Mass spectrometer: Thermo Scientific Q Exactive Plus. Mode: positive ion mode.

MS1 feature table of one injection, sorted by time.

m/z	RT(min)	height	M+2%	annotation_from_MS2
357.2779	12.18	7.4e7	-
375.2884	12.18	2.5e7	-
288.2891	12.20	2.4e7	-
373.2727	12.23	3.4e8	4
817.5796	12.23	2.9e8	16	C48H81O10+
355.2622	12.23	1.7e8	4
834.6060	12.23	1.2e8	16	C48H84NO10+
426.3201	12.23	1.1e8	4
391.2831	12.23	4.8e7	4
468.3305	12.23	8.4e6	-
839.5618	12.23	7.9e6	16	C48H80NaO10+
871.4989	12.23	5.9e6	27
92.7328	12.23	5.6e6	-
799.5690	12.23	5.0e6	25	C48H79O9+
110.0197	12.28	1.5e7	-
288.2889	12.30	3.1e7	-
387.1789	12.30	4.5e6	-	C22H27O6+
404.2055	12.30	4.4e6	-	C22H30NO6+
801.5845	12.31	6.3e6	-
357.2776	12.32	5.5e8	3
375.2881	12.32	5.5e7	4
785.5895	12.32	4.4e7	-
339.2673	12.32	2.3e7	-
749.5688	12.32	6.3e6	-
431.2754	12.32	5.5e6	-
812.5495	12.32	5.3e6	-
316.2838	12.35	8.3e6	-
558.4196	12.37	4.8e6	8
593.3316	12.39	7.9e7	8
98.5117	12.39	2.2e7	-
297.1697	12.39	8.3e6	-
647.2508	12.39	4.6e6	13
110.0197	12.41	2.0e7	-
391.2832	12.43	3.2e7	4	C24H39O4+
113.9633	12.44	1.1e7	-
98.5117	12.45	2.6e7	-
358.2942	12.45	1.3e7	-	CAR 13:0, C20H39NO4 [M+H]+
415.2105	12.48	9.4e6	-
432.2371	12.48	4.5e6	-
110.0197	12.50	2.7e7	-
111.0199	12.50	6.8e6	-
318.2995	12.52	8.3e7	2
98.5117	12.52	3.0e7	-
113.9634	12.53	1.3e7	-
302.3047	12.54	6.7e6	-
114.0911	12.56	5.2e6	-
357.2779	12.58	5.7e7	3
375.2885	12.58	1.0e7	-
371.3259	12.60	2.5e7	-	C21H43N2O3+
391.2832	12.61	1.2e8	5
373.2729	12.61	4.4e7	-
408.3098	12.61	1.2e7	-	C24H42NO4+
355.2624	12.61	9.1e6	-
264.1315	12.61	6.6e6	-
312.2889	12.63	9.9e7	2
294.2785	12.63	1.1e7	-	C19H36NO+
286.2734	12.65	7.2e6	-
110.0196	12.67	2.8e7	-
300.2889	12.69	3.6e7	-
113.9633	12.69	1.3e7	-
282.2784	12.69	6.7e6	-
316.3202	12.70	1.8e7	-
531.2723	12.71	1.2e7	-
235.0684	12.71	6.2e6	-
442.1698	12.71	5.2e6	-
415.2101	12.73	2.4e8	4
432.2366	12.73	1.5e8	5
846.4393	12.73	3.9e7	17
135.0798	12.73	1.1e7	-	C9H11O+
851.3946	12.73	1.1e7	16
281.1376	12.73	9.4e6	-	C15H21O5+
616.4609	12.73	7.6e6	9
528.3722	12.73	7.0e6	6
299.1481	12.73	5.4e6	-	C15H23O6+
490.3511	12.73	5.0e6	-
267.2309	12.74	1.4e8	2	C17H31O2+
249.2205	12.74	7.7e7	1	C17H29O+
437.1919	12.74	3.4e7	4
231.2101	12.74	3.1e7	-	C17H27+
285.2415	12.74	2.9e7	-	C17H33O3+
135.1163	12.74	2.2e7	-
149.1320	12.74	1.9e7	-
95.0851	12.74	1.2e7	-	C7H11+
312.2010	12.74	1.0e7	-
109.1008	12.74	9.5e6	-
190.5971	12.74	8.4e6	-
454.3179	12.74	7.8e6	-
121.1007	12.74	7.4e6	-
377.1854	12.74	6.9e6	-
721.4256	12.74	4.7e6	-
81.0698	12.74	4.6e6	-
302.3045	12.80	3.1e7	2
98.5117	12.80	3.0e7	-
111.0199	12.83	8.1e6	-
98.5117	12.84	3.1e7	-
300.2890	12.92	1.5e7	2
110.0197	12.93	2.9e7	-
154.9898	12.93	1.0e7	-
182.9847	12.93	5.7e6	-
424.3407	12.97	1.3e7	-	C25H46NO4+
357.2777	13.00	1.1e9	3
785.5896	13.00	4.3e8	16	C48H81O8+
375.2881	13.00	9.7e7	4
339.2673	13.00	4.5e7	3
87.2866	13.00	2.0e7	-
87.3981	13.00	1.1e7	-
812.5491	13.00	9.3e6	-
767.5800	13.00	9.1e6	18
1177.8816	13.00	7.9e6	36
749.5690	13.00	6.5e6	15
243.2102	13.00	4.6e6	-
488.2441	13.01	4.6e6	21
419.3505	13.02	6.9e6	-	C27H47O3+
829.6521	13.02	6.1e6	-
674.5026	13.02	5.8e6	12	C33H68O12 [M+NH4]+
401.3402	13.02	5.0e6	-	C27H45O2+
586.4142	13.04	7.2e6	-
314.3045	13.05	5.7e6	-	C19H40NO2+
114.0910	13.06	5.7e6	-
111.0199	13.07	7.6e6	-
373.2727	13.09	1.1e7	-
400.3411	13.11	2.2e7	3	C23H46NO4+
98.5118	13.13	2.1e7	-
309.2416	13.14	1.4e7	-	C19H33O3+
417.2946	13.15	7.2e6	-
399.3570	13.15	5.1e6	-
354.2840	13.15	4.6e6	-	C17H40NO6+
200.2003	13.17	1.3e7	-
426.3565	13.19	2.4e7	4	C25H48NO4+
98.5117	13.19	1.9e7	-
267.2313	13.21	2.1e7	-
383.3299	13.21	8.4e6	3
297.2320	13.21	6.4e6	-	N-(1-Methylheptyl)-N'-phenyl-1,4-benzenediamine, C20H28N2 [M+H]+
401.3406	13.21	5.2e6	-
468.3673	13.22	6.3e6	4	trihydroxycholestanoic acid, C27H46O5 [M+NH4]+
457.3665	13.25	6.9e6	-
249.2208	13.27	6.4e6	-
349.2342	13.30	6.3e6	2	C19H34NaO4+
309.2418	13.31	2.4e7	2
255.2313	13.31	1.4e7	-	C16H31O2+
644.4563	13.31	4.9e6	14	C31H66NO12+
496.3385	13.32	4.5e6	-	LPC 16:0, C24H50NO7P [M+H]+
154.9899	13.34	5.9e6	-
113.9634	13.34	5.3e6	-
279.2314	13.34	4.8e6	-
638.1854	13.34	4.8e6	-
431.3106	13.39	7.0e6	4	C22H43N2O6+
321.2417	13.42	9.1e6	-	C20H33O3+
457.3419	13.42	7.3e6	-
269.2467	13.43	2.5e8	1
233.2258	13.43	7.0e7	2
251.2363	13.43	5.1e7	2	C17H31O+
287.2573	13.43	3.1e7	2
135.1164	13.43	8.2e6	-
594.1588	13.43	7.6e6	-
314.2169	13.43	6.5e6	-
109.1009	13.43	6.3e6	-
121.1008	13.43	6.2e6	-
137.1321	13.43	5.8e6	-
309.2392	13.43	5.1e6	-
123.1164	13.43	4.4e6	-
295.2262	13.48	5.9e6	-
258.2423	13.49	1.1e7	-	C15H32NO2+
366.2843	13.49	7.6e6	-	C18H40NO6+
704.5136	13.49	6.3e6	9
410.3103	13.51	6.1e6	3
660.4875	13.52	1.2e7	8
616.4613	13.53	2.6e7	7	C30H66NO11+
572.4351	13.55	5.4e7	7
267.2312	13.55	5.2e6	-	C17H31O2+
528.4087	13.56	9.0e7	6
511.3825	13.56	4.5e6	-
484.3828	13.57	1.5e8	5
281.2468	13.57	3.8e7	2	C18H33O2+
263.2363	13.57	1.5e7	-	C18H31O+
489.3381	13.57	1.1e7	3
467.3564	13.57	9.0e6	-	C24H51O8+
533.3642	13.57	5.3e6	-
440.3568	13.59	2.5e8	4
335.2782	13.59	4.4e7	2	C18H39O5+
308.2787	13.59	3.0e7	-
445.3122	13.59	2.3e7	4
423.3302	13.59	2.0e7	6
291.2521	13.59	1.7e7	-
313.2340	13.59	6.0e6	-
702.4975	13.59	5.2e6	-
151.0960	13.59	4.4e6	-
396.3308	13.60	2.3e8	3
352.3048	13.60	1.1e8	2
401.2862	13.60	3.2e7	3
379.3043	13.60	3.1e7	3
357.2601	13.60	1.3e7	-
281.2105	13.60	4.8e6	-
322.2732	13.60	4.8e6	-
269.2469	13.61	7.7e6	-	C17H33O2+
434.3208	13.61	6.4e6	-
356.2788	13.64	1.3e7	-	C20H38NO4+
400.3049	13.64	9.2e6	-
762.5552	13.66	7.1e6	12
718.5291	13.69	1.3e7	9	C35H76NO13+
